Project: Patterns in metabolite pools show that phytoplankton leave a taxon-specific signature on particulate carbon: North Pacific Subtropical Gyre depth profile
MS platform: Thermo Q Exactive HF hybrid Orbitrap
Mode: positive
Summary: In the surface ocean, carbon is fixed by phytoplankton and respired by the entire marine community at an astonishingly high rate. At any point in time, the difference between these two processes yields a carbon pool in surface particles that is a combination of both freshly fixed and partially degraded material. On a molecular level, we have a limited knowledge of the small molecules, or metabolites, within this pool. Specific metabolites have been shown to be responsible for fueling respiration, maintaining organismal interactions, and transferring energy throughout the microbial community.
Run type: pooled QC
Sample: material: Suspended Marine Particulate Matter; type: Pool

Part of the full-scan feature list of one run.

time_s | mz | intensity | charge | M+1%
37 | 235.494 | 2.1e6 | 2 | 45
37 | 311.458 | 2.0e6 | 2 | 53
37 | 143.006 | 1.9e6 | - | -
37 | 312.931 | 1.9e6 | 2 | 39
37 | 183.016 | 1.9e6 | - | -
37 | 221.971 | 1.8e6 | - | -
37 | 305.940 | 1.8e6 | 2 | 35
37 | 102.533 | 1.7e6 | - | -
37 | 197.007 | 1.6e6 | 2 | 41
37 | 230.976 | 1.5e6 | 2 | 35
37 | 333.444 | 1.5e6 | - | -
37 | 225.477 | 1.4e6 | - | -
37 | 156.011 | 1.4e6 | - | -
37 | 130.998 | 1.3e6 | - | -
37 | 386.422 | 1.3e6 | 2 | 42
37 | 332.955 | 1.2e6 | - | -
37 | 162.504 | 1.2e6 | - | -
37 | 338.930 | 1.2e6 | - | -
37 | 216.472 | 1.1e6 | - | -
37 | 258.497 | 1.1e6 | 2 | 37
37 | 436.915 | 1.1e6 | - | -
37 | 183.018 | 1.1e6 | - | -
37 | 337.930 | 1.1e6 | 3 | 62
37 | 503.870 | 1.1e6 | 2 | 54
37 | 318.966 | 1.0e6 | 2 | 42
37 | 322.966 | 1.0e6 | - | -
37 | 492.362 | 1.0e6 | 2 | 64
37 | 165.508 | 9.7e5 | - | -
37 | 446.391 | 9.3e5 | 2 | 57
37 | 307.432 | 9.1e5 | - | -
37 | 225.459 | 9.1e5 | - | -
37 | 382.934 | 8.6e5 | - | -
37 | 313.929 | 8.6e5 | - | -
37 | 445.392 | 8.6e5 | 2 | 80
37 | 278.028 | 8.4e5 | - | -
37 | 167.549 | 7.9e5 | - | -
37 | 232.449 | 7.8e5 | - | -
37 | 188.062 | 5.0e6 | 2 | 19
37 | 159.500 | 3.1e6 | - | -
37 | 250.473 | 2.7e6 | 2 | 19
